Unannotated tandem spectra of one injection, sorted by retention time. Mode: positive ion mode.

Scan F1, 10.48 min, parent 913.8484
mz	896.7776	895.8668	640.5403	628.5339	626.5198	625.5182	616.5350	615.5309	614.5202	613.5201	612.5042	600.5026	599.5021	592.5350	591.5316	566.5216	339.2894	327.2886	288.2411	287.2364	269.2259	264.2676	203.1795
height	33	31	5	8	25	12	7	6	22	13	6	6	4	100	59	5	5	6	6	11	8	4	7

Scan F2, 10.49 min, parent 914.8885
mz	897.7848	896.8732	652.6533	650.6436	634.6464	632.6324	629.5469	627.5317	626.5202	617.5466	615.5320	614.6223	614.5186	613.5106	603.5333	601.5175	599.5010	593.5394	592.5369	591.5328	589.5193
height	42	49	4	18	25	61	12	19	5	87	100	5	5	5	8	77	5	25	26	15	11

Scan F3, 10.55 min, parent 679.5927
mz	679.5989	677.4265	311.2522	175.1510
height	100	8	32	6

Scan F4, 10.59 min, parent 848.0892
mz	721.8843	591.5242	576.5099	576.4980	575.5010	574.4954	565.5179	550.5245	550.4854	549.4913	548.4799
height	27	24	40	24	16	100	89	36	8	64	15

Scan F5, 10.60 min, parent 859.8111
mz	841.7633	603.5325	579.5376	577.5170	529.4911	265.2532
height	7	69	6	100	4	5

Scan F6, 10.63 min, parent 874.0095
mz	871.0139	870.7867	870.7329	856.7521	856.7300	615.6144	603.5352	602.5211	601.5352	601.5012	600.5022	599.5198	599.4997	591.5541	591.5331	580.2611	578.5375	578.5142	577.8697	577.5052	576.5403	576.5067	575.5008	574.4962	573.5052	573.4849	265.2544	264.2682
height	10	51	10	13	33	6	30	25	6	14	70	25	33	32	63	8	11	11	5	8	5	100	68	15	8	28	11	25

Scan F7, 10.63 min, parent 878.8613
mz	861.7797	605.5408	604.5375	603.5328	581.5386	580.5357	579.5248	578.5219	577.5154	576.5052
height	6	73	60	18	11	13	100	96	41	13

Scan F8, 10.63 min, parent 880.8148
mz	880.8111	878.0358	607.5497	606.5423	605.5376	604.5397	603.5295	583.5435	582.5350	581.5281	580.7114	580.5746	580.5281	579.5244	578.5166	577.5575	577.5206	576.5096
height	100	1	11	15	19	12	1	1	1	14	1	2	24	30	23	2	9	4

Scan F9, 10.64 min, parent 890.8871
mz	617.5493	603.5344	591.5341	577.5187
height	9	59	100	7

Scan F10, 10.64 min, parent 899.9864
mz	882.7593	617.5471	616.6279	604.5372	603.5330	602.5224	601.5212	600.5057	591.5332	578.5226	577.5201	266.2744	265.2679
height	13	16	13	4	55	20	10	13	100	11	20	7	11

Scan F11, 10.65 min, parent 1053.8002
mz	1053.8036	1018.8120	907.8071	617.5497	605.5291	603.5261	195.0348	116.9678
height	100	18	24	17	3	6	63	20

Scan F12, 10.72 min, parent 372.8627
mz	260.2477	164.1426	148.1224	137.1302
height	100	60	57	73

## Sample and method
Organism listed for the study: Homo sapiens/Rattus norvegicus
Method: QTOF positive mode
Study: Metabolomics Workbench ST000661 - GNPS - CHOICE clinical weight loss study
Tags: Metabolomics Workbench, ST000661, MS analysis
